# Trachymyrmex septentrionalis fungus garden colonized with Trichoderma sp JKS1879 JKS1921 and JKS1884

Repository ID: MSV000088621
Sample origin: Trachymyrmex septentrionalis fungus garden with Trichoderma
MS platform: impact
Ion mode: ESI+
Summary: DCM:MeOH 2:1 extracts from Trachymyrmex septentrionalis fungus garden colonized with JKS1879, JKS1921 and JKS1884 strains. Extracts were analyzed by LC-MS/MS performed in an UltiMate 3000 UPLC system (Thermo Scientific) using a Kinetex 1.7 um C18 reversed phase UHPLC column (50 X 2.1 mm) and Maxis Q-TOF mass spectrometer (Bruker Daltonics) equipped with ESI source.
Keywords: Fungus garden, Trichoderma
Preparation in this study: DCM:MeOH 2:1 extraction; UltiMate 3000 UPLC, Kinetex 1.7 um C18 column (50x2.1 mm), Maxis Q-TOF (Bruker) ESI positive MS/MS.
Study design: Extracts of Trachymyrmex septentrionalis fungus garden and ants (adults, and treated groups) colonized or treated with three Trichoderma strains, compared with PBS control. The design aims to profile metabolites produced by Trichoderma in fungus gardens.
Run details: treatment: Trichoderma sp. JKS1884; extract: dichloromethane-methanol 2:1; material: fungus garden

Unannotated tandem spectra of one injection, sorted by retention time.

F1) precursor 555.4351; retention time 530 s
95.0941  0.07
100.0785  0.06
107.0915  0.03
109.1051  0.03
116.0750  0.20
128.0740  0.22
130.0891  0.31
131.0941  0.06
135.0808  0.03
152.1101  0.05
156.0673  0.45
157.0710  0.05
174.0776  0.05
181.1335  0.08
202.1098  0.04
213.1279  0.04
219.1688  0.04
227.1384  0.05
241.1557  0.15
242.1590  0.04
287.1595  0.65
288.1607  0.05
296.3314  0.28
297.3352  0.08
300.3231  0.05
356.3768  0.04
382.3708  0.03
396.3505  0.09
457.2848  0.06
534.5975  0.06
535.6023  0.07
552.6065  1.00
553.6069  0.57
555.4400  0.11

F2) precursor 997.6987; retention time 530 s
277.2152  0.18
291.1922  0.15
335.2162  0.25
557.3534  0.21
571.3627  0.14
667.4612  0.18
683.4514  0.14
685.4554  0.17
725.4595  0.21
755.4663  0.23
757.4808  0.24
758.4959  0.27
783.5383  0.16
797.5087  0.26
798.5199  0.17
821.5297  0.15
835.5675  0.24
837.6027  0.14
849.5770  0.17
851.5693  0.18
853.5789  0.14
868.5830  0.27
869.5760  0.39
870.5854  0.17
889.5863  0.17
892.6037  0.18
907.5856  0.38
908.6036  0.38
909.6096  0.97
910.6151  0.37
911.6030  0.20
979.6925  0.18
993.6555  0.18
994.6834  0.16
995.6849  0.77
997.6979  1.00

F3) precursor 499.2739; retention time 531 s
111.0305  0.04
122.0954  0.03
133.0680  0.05
151.0835  0.04
163.1127  0.04
173.1054  0.05
179.0694  0.04
184.2079  0.04
193.1146  0.04
202.0969  0.03
240.2749  0.06
254.0477  0.04
263.1314  0.04
268.2961  0.06
269.0241  0.05
269.3054  0.05
272.3204  0.03
282.2848  0.04
285.3078  0.04
295.2964  0.03
301.3198  0.03
324.3581  0.05
340.3531  0.03
341.4004  0.03
352.3894  0.04
354.3739  0.06
414.2905  0.03
435.3571  0.03
458.3781  0.03
480.4370  0.03
496.5495  0.15
496.6634  0.04
497.3930  0.04
497.5473  0.14
499.2710  1.00

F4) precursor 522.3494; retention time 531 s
107.0490  0.12
121.1113  0.18
135.1192  0.19
161.0983  0.24
162.1028  0.17
163.1151  0.21
191.1085  0.12
193.0847  0.12
217.1246  0.14
237.1089  0.11
239.0989  0.18
239.2379  0.38
241.1201  0.13
241.2194  0.12
243.1797  0.13
252.9949  0.12
254.0471  0.12
256.2969  0.13
267.2686  0.40
268.2719  0.15
268.3019  1.00
270.3131  0.35
282.3156  0.19
296.2873  0.12
296.3288  0.40
300.3226  0.27
311.1137  0.19
324.3227  0.12
328.3534  0.16
352.3937  0.22
365.1765  0.21
382.3268  0.11
421.3335  0.12
502.3084  0.12
506.5652  0.21
520.5858  0.63

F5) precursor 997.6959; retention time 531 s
335.2204  0.11
351.2132  0.12
503.2593  0.11
515.3279  0.12
517.3466  0.15
557.3784  0.11
559.3643  0.11
587.3525  0.10
614.3676  0.14
667.4473  0.13
668.4568  0.13
669.4461  0.13
684.4920  0.11
717.4656  0.10
739.4848  0.18
755.4838  0.12
756.4718  0.12
757.4777  0.37
779.4859  0.12
781.4938  0.16
797.5125  0.17
821.5226  0.13
867.5511  0.24
869.5859  0.22
870.6024  0.12
891.6127  0.13
907.5932  0.28
908.5869  0.20
909.6067  0.48
910.6096  0.43
911.6306  0.18
979.6788  0.12
993.6682  0.11
994.6681  0.14
995.6882  0.40
997.7029  1.00

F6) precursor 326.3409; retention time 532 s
123.1288  0.06
200.2124  0.04
262.0953  0.03
282.2998  0.04
283.3217  0.05
284.1344  0.04
284.3319  0.10
306.3138  0.04
320.9695  0.03
324.3226  0.20
326.3405  1.00

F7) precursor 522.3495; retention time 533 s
111.0801  0.09
121.0343  0.12
136.0574  0.10
149.0636  0.14
163.1144  0.16
181.1580  0.09
184.0761  0.11
191.1140  0.09
197.1910  0.10
202.1170  0.11
217.1272  0.13
223.1274  0.10
229.0529  0.11
239.0943  0.11
239.2386  0.31
256.1879  0.14
256.2969  0.15
258.2001  0.11
267.2703  0.33
268.2977  1.00
269.3122  0.43
270.3098  0.40
272.2928  0.11
282.3203  0.13
286.3102  0.12
296.3312  0.91
300.3161  0.20
300.9274  0.09
313.2951  0.09
328.3526  0.11
352.3831  0.09
412.3817  0.11
506.5626  0.24
519.4064  0.12
519.4500  0.15
520.5704  0.66

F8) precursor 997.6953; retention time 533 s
277.2101  0.16
333.2018  0.20
335.2173  0.18
629.4031  0.13
683.4548  0.14
699.4567  0.21
739.4724  0.15
740.4845  0.15
741.4529  0.16
755.4756  0.15
757.4885  0.18
758.4888  0.14
769.5126  0.15
779.4795  0.18
781.4765  0.15
781.5334  0.13
797.5190  0.31
819.5099  0.17
835.5657  0.15
851.5668  0.16
867.5555  0.24
868.5982  0.17
869.5876  0.36
870.5872  0.16
879.5900  0.13
907.5970  0.59
908.5954  0.35
909.6108  0.80
910.6056  0.46
911.6128  0.21
978.6719  0.14
979.6934  0.17
993.6605  0.15
994.6769  0.24
995.6825  0.79
997.6967  1.00

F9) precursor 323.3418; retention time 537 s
97.0731  0.06
121.0333  0.04
121.1048  0.05
165.0913  0.06
192.1875  0.04
223.0974  0.04
225.1196  0.04
323.3425  1.00

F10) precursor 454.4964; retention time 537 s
187.0344  0.03
200.2389  0.03
282.3191  0.04
284.3281  0.03
300.3253  1.00
301.3281  0.18
452.5178  0.53

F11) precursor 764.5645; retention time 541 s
109.1095  0.01
125.1044  0.01
150.0478  0.01
163.1155  0.01
164.0110  0.01
175.0736  0.01
184.0722  0.01
210.1711  0.01
216.1806  0.01
224.0845  0.01
229.1369  0.01
248.2072  0.01
262.1328  0.01
263.2255  0.01
277.2195  0.01
278.2253  0.01
281.1709  0.01
320.1658  0.01
334.2645  0.01
349.2015  0.01
351.2140  0.01
431.2759  0.01
467.3733  0.01
496.3198  0.03
498.3086  0.01
498.3795  0.01
507.3222  0.01
523.3261  0.01
575.5020  0.02
576.5068  0.01
597.4656  0.01
603.5267  0.01
624.4391  0.01
761.5319  0.01
762.5351  0.01
764.5662  1.00

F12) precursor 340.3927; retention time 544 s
96.0847  0.01
97.1059  0.01
100.0817  0.01
110.1008  0.01
270.2784  0.01
300.2880  0.01
320.3341  0.02
321.3307  0.01
338.3416  0.15
340.3924  1.00

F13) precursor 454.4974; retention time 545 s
282.3158  0.07
300.3248  1.00
301.3296  0.20
302.3318  0.03
452.5177  0.45

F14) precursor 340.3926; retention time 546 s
95.0901  0.01
96.0872  0.01
97.1062  0.01
109.1063  0.01
282.3134  0.01
320.3341  0.01
321.3337  0.01
338.3408  0.12
340.3925  1.00

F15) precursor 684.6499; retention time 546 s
252.2700  0.11
264.2689  0.42
265.2542  0.17
266.2559  0.04
270.2783  0.04
282.2782  1.00
283.2816  0.16
300.2885  0.45
301.2911  0.10
318.2971  0.05
384.3827  0.07
630.6202  0.03
648.6277  0.16
649.6319  0.07
666.6395  0.41
667.6429  0.19
668.6387  0.05
684.6569  0.05

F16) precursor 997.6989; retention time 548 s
317.2091  0.17
335.2195  0.42
429.2599  0.14
579.3633  0.18
597.3758  0.28
598.3826  0.14
613.3676  0.17
627.3873  0.15
639.3825  0.15
645.3935  0.21
668.4586  0.14
669.3973  0.36
670.4086  0.14
685.4409  0.16
685.4717  0.15
709.4283  0.21
725.4924  0.19
726.4967  0.14
727.4742  0.16
739.4765  0.25
740.4774  0.17
757.4881  0.30
769.4957  0.16
779.5093  0.30
780.5101  0.27
797.5186  0.28
803.5085  0.20
821.5176  0.60
822.5262  0.40
823.5227  0.15
891.6009  0.40
892.5982  0.37
909.6074  1.00
910.6106  0.69
911.6096  0.21
997.7010  0.49

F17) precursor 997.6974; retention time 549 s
181.0488  0.25
317.2071  0.33
335.2186  0.56
353.1603  0.24
391.2456  0.22
415.2457  0.21
433.2545  0.23
557.3399  0.27
575.3479  0.21
587.3572  0.26
589.3736  0.28
597.3751  0.31
615.3786  0.23
627.3860  0.35
628.3950  0.35
645.3950  0.33
669.3958  0.29
685.4300  0.25
709.4348  0.24
725.4883  0.29
727.4809  0.31
739.4700  0.36
740.4838  0.22
757.4870  0.34
779.5096  0.30
780.5118  0.36
781.5005  0.25
797.5224  0.30
821.5203  0.48
822.5200  0.35
891.6013  0.39
892.6042  0.27
909.6077  1.00
910.6141  0.60
911.6158  0.24
997.6965  0.79

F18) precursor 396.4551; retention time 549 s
95.0927  0.02
107.0966  0.01
144.1779  0.01
147.1219  0.01
157.1027  0.01
159.1161  0.01
172.2051  0.01
183.1176  0.01
185.1355  0.02
195.1176  0.01
200.2397  0.02
211.1465  0.01
212.1508  0.02
213.1723  0.01
228.2735  0.02
241.1634  0.02
254.2817  0.01
268.1853  0.02
269.1823  0.01
272.2920  0.02
282.3138  0.01
284.3302  0.05
285.3021  0.01
293.2020  0.01
310.3434  0.03
311.3489  0.01
328.3519  0.02
338.3780  0.01
340.3571  0.13
352.3510  0.01
366.3700  0.01
377.3180  0.01
380.3807  0.01
380.4201  0.02
394.4024  0.03
396.4547  1.00

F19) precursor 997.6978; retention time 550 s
317.2072  0.21
335.2204  0.30
445.2548  0.27
557.3455  0.30
571.3574  0.18
599.3657  0.20
605.3638  0.26
613.3679  0.17
629.3654  0.60
630.3710  0.18
641.3763  0.20
651.3868  0.19
669.3978  0.58
670.3991  0.27
685.4610  0.31
693.3969  0.19
699.4450  0.18
739.4786  0.27
740.4814  0.21
757.4871  0.45
763.4772  0.35
764.4745  0.20
769.4856  0.19
781.4859  1.00
782.4876  0.66
783.4990  0.19
821.5208  0.27
851.5707  0.31
852.5596  0.19
869.5763  0.43
870.5735  0.20
891.5950  0.18
909.6063  1.00
910.6127  0.55
911.6134  0.17
997.7023  0.62

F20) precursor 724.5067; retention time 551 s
206.1913  1.00
207.1959  0.09
217.1929  0.03
224.2009  0.04
234.2220  0.38
235.2269  0.04
356.3499  0.03
437.1766  0.05
439.2048  0.11
493.2478  0.23
494.2471  0.07
495.2599  0.22
496.2618  0.08
511.2576  0.18
512.2639  0.08
544.5082  0.25
545.5107  0.09
546.5172  0.03
549.3113  0.86
550.3157  0.31
551.3248  0.19
552.3254  0.07
567.3197  0.27
568.3229  0.12
605.3738  0.99
606.3776  0.45
607.3864  0.11
608.4001  0.04
623.3865  0.29
624.3858  0.10
661.4396  0.92
662.4392  0.44
663.4413  0.11
679.4473  0.45
680.4518  0.25
681.4598  0.09

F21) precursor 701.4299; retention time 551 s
96.0967  0.01
119.0897  0.01
135.1209  0.01
137.0984  0.01
150.1047  0.01
159.1187  0.01
162.1380  0.01
173.1290  0.01
187.1527  0.01
239.1832  0.01
311.2319  0.01
321.2572  0.01
423.2287  0.01
518.3986  0.01
527.3730  0.01
529.3876  0.01
569.3351  0.01
575.4563  0.01
663.4530  0.01
681.4957  0.01
699.4857  0.01
701.4309  1.00

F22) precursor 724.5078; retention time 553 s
123.1193  0.10
191.1812  0.10
206.1911  1.00
207.1938  0.20
234.2216  0.33
354.4120  0.09
383.1398  0.08
439.2055  0.28
440.2077  0.12
493.2514  0.25
494.2536  0.12
495.2639  0.46
496.2734  0.22
511.2595  1.00
512.2644  0.29
544.5078  0.19
545.5084  0.09
549.3136  0.87
550.3163  0.28
551.3378  0.29
552.3410  0.11
567.3230  0.93
568.3237  0.41
585.3370  0.12
605.3750  0.70
606.3753  0.25
607.3846  0.17
623.3877  0.88
624.3904  0.38
625.3970  0.10
641.3844  0.10
661.4422  0.79
662.4438  0.39
663.4527  0.10
679.4534  0.57
680.4521  0.47

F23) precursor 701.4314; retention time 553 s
135.0831  0.02
135.1204  0.02
147.1122  0.02
156.0722  0.02
161.1356  0.01
167.1040  0.02
173.1175  0.02
181.1095  0.02
186.0970  0.02
187.1265  0.02
197.1403  0.02
199.1495  0.02
203.1818  0.04
211.1483  0.02
227.1430  0.02
229.1476  0.02
261.2174  0.03
286.1855  0.02
338.3221  0.02
364.2843  0.02
375.2148  0.02
402.2852  0.02
411.3121  0.01
445.3714  0.02
471.3512  0.02
511.3632  0.01
529.3878  0.02
531.3960  0.02
600.4954  0.02
631.4861  0.01
633.4876  0.01
681.4534  0.02
681.4828  0.02
698.5253  0.02
699.4904  0.03
701.4284  1.00

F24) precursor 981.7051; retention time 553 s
317.2089  0.14
319.2281  0.09
335.2212  0.11
501.3415  0.11
581.3834  0.18
629.4157  0.09
651.4540  0.14
669.4667  0.26
711.4781  0.10
723.4933  0.10
724.4921  0.08
741.4921  0.39
742.4888  0.12
753.4835  0.14
763.5184  0.13
764.5195  0.13
780.5742  0.11
781.5186  0.21
782.5258  0.12
783.5514  0.10
805.5221  0.30
806.5244  0.19
811.5685  0.08
851.5853  0.08
852.6115  0.13
875.6003  0.36
876.6075  0.25
877.6136  0.11
893.6141  1.00
894.6130  0.53
895.6236  0.28
945.6823  0.09
963.6896  0.20
964.6950  0.11
979.6880  0.27
981.7023  0.52

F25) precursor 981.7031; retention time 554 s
317.2051  0.17
319.2193  0.12
335.2180  0.28
501.3619  0.13
505.2817  0.11
517.3501  0.10
557.3671  0.11
615.3920  0.12
629.4000  0.14
669.4655  0.19
670.4761  0.14
683.4789  0.10
700.4835  0.12
711.4889  0.14
723.4919  0.14
725.4934  0.16
741.4908  0.27
742.4904  0.21
753.5231  0.13
755.5024  0.13
764.5168  0.22
780.5778  0.11
781.5241  0.26
782.5150  0.14
805.5134  0.11
806.5279  0.12
853.6116  0.12
875.5967  0.16
876.6067  0.15
893.6120  1.00
894.6129  0.46
895.6223  0.19
963.6907  0.21
964.6905  0.13
979.6904  0.19
981.7028  0.60

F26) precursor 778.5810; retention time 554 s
184.0751  0.02
496.3299  0.01
778.5818  1.00

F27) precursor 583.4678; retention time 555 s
96.0531  0.06
116.0753  0.37
117.0788  0.12
118.0911  0.07
128.0732  0.66
130.0894  0.61
131.0895  0.07
156.0687  0.77
158.1251  0.08
159.1139  0.09
174.0809  0.13
181.1320  0.09
185.1317  0.07
213.1265  0.08
227.1374  0.21
228.1246  0.07
241.1559  0.32
259.1659  0.09
268.2899  0.13
282.2720  0.14
283.2829  0.10
285.3332  0.09
287.1612  1.00
288.1640  0.17
296.3252  0.07
324.3677  0.18
325.3606  0.09
380.3530  0.07
410.3975  0.08
424.3808  0.23
425.3862  0.10
558.0087  0.13
563.6234  0.09
580.6389  0.74
581.6380  0.59
583.4667  0.14

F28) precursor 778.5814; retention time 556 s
184.0755  0.03
348.2877  0.01
496.3208  0.01
598.5150  0.01
778.5810  1.00

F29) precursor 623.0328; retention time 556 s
245.9368  0.04
269.9358  0.04
289.9439  0.09
291.9352  0.05
329.9579  0.04
331.9521  0.13
333.9521  0.04
349.9636  0.04
351.9595  0.11
353.9537  0.05
391.9748  0.04
393.9695  0.24
413.9730  0.10
415.9724  0.19
416.9661  0.05
455.9852  0.18
457.9834  0.07
475.9915  0.27
477.9890  0.33
478.9887  0.07
494.0060  0.04
540.0046  1.00
541.0043  0.11
558.0164  0.33
559.0170  0.04
620.7045  0.23
623.0309  0.93

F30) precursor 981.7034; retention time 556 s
317.2140  0.15
319.2219  0.13
335.2224  0.27
417.2610  0.15
545.3424  0.12
559.3498  0.18
629.4019  0.12
657.4338  0.12
669.4682  0.20
685.4534  0.15
701.4632  0.15
723.4840  0.12
724.4767  0.13
728.4827  0.14
741.4905  0.36
742.4986  0.17
753.5017  0.18
765.4935  0.54
766.4996  0.22
780.5956  0.20
781.5087  0.17
835.5760  0.32
836.5808  0.20
851.5820  0.19
853.5790  0.48
854.5817  0.30
855.5869  0.18
891.6016  0.17
892.6117  0.12
893.6138  1.00
894.6149  0.50
895.6179  0.17
963.7066  0.15
964.6857  0.19
979.6772  0.24
981.7069  0.68

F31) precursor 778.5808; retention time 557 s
125.1302  0.01
147.0835  0.01
152.0588  0.01
184.0738  0.03
208.0021  0.01
208.1336  0.01
213.0666  0.01
213.1647  0.01
215.1316  0.01
222.1392  0.01
223.0668  0.01
223.1523  0.01
339.3062  0.01
348.2894  0.01
354.4091  0.01
355.4040  0.01
369.2154  0.01
407.2487  0.01
423.3266  0.01
429.2542  0.01
433.3054  0.01
465.2866  0.01
476.2486  0.01
496.3257  0.01
510.3121  0.01
519.3224  0.01
544.6377  0.01
561.4728  0.01
567.3948  0.01
616.5294  0.01
637.4698  0.01
691.4209  0.01
708.6082  0.01
774.6109  0.01
775.5658  0.01
778.5804  1.00

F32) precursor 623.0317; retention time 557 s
245.9363  0.04
268.3011  0.07
269.9393  0.04
274.9296  0.04
282.2795  0.04
287.9502  0.04
289.9440  0.08
291.9384  0.04
300.2948  0.03
311.9480  0.04
331.9536  0.10
349.9667  0.04
351.9607  0.10
353.9561  0.06
373.9691  0.04
393.9697  0.20
413.9742  0.15
415.9742  0.15
455.9882  0.17
457.9821  0.05
475.9911  0.21
477.9879  0.35
478.9852  0.05
540.0061  1.00
541.0073  0.13
558.0161  0.28
559.0225  0.05
620.7079  0.28
623.0327  0.90

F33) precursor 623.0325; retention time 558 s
125.9947  0.04
268.2968  0.06
269.9371  0.04
287.9447  0.07
300.2840  0.04
300.3288  0.04
311.9493  0.04
329.9586  0.04
331.9527  0.08
333.9487  0.04
351.9575  0.09
352.9405  0.04
353.9561  0.04
373.9674  0.05
391.9713  0.04
393.9683  0.20
413.9751  0.15
415.9684  0.12
455.9868  0.18
457.9853  0.07
475.9937  0.21
477.9883  0.37
478.9774  0.05
540.0055  1.00
541.0052  0.12
558.0128  0.29
620.7090  0.23
623.0326  0.97

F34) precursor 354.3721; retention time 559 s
352.3560  0.03
354.3738  1.00

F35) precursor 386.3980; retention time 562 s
282.3153  0.74
283.3172  0.14
284.3311  0.88
285.3327  0.19
300.3250  1.00
301.3257  0.20
338.3743  0.06
368.3864  0.22
386.4020  0.04

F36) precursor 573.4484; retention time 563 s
95.0931  0.03
151.1141  0.03
156.0618  0.03
169.1054  0.03
175.0864  0.03
283.2639  0.11
291.2346  0.03
292.1549  0.03
304.1821  0.03
317.2096  0.88
318.2141  0.14
321.2415  0.03
326.3722  0.06
338.3732  0.03
375.2725  0.03
473.3547  0.03
570.5906  0.03
573.4494  1.00

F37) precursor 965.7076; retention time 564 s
149.1374  0.09
319.2280  0.11
417.2509  0.09
541.3462  0.10
600.4061  0.10
601.3656  0.10
611.3920  0.09
651.4617  0.20
652.4617  0.12
653.4778  0.22
667.4647  0.11
669.4472  0.12
669.4749  0.13
683.4403  0.10
723.4686  0.11
725.4924  0.19
795.5765  0.09
796.5906  0.11
825.5952  0.10
835.6116  0.19
836.5910  0.14
837.5845  0.52
838.5894  0.43
853.6263  0.17
854.6170  0.10
875.6006  0.22
876.6107  0.17
877.6253  0.32
878.6214  0.28
945.6675  0.12
946.7186  0.13
947.6964  0.09
947.7364  0.13
948.6931  0.14
963.6867  1.00
965.7077  0.92

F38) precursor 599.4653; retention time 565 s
116.0766  0.06
130.0737  0.05
157.1036  0.07
160.1260  0.06
165.1327  0.07
178.1280  0.07
187.1483  0.05
193.0818  0.06
215.1442  0.07
217.1656  0.08
261.1821  0.07
273.1678  0.08
283.2763  0.06
286.1496  0.15
296.2958  0.07
301.2127  0.06
301.2865  0.05
309.2744  0.07
317.2072  0.71
318.2094  0.14
319.2177  0.14
330.3647  0.05
340.3587  0.05
343.2105  0.06
389.3483  0.05
409.3236  0.06
469.2644  0.05
543.3491  0.05
580.4804  0.09
581.4697  0.05
582.4662  0.06
595.6832  0.05
596.6920  0.07
597.4361  0.15
597.6706  0.05
599.4697  1.00

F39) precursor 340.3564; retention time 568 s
97.1056  0.01
98.1023  0.02
109.1047  0.01
111.1234  0.01
112.1183  0.01
252.2813  0.01
294.3154  0.01
308.3257  0.01
322.3453  0.13
323.3473  0.03
338.3422  0.01
340.3557  1.00

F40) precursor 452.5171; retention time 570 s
200.2377  0.02
282.3148  0.03
284.3337  0.04
298.3175  0.02
300.3253  0.49
301.3282  0.07
310.3474  0.02
356.3889  0.01
452.5173  1.00
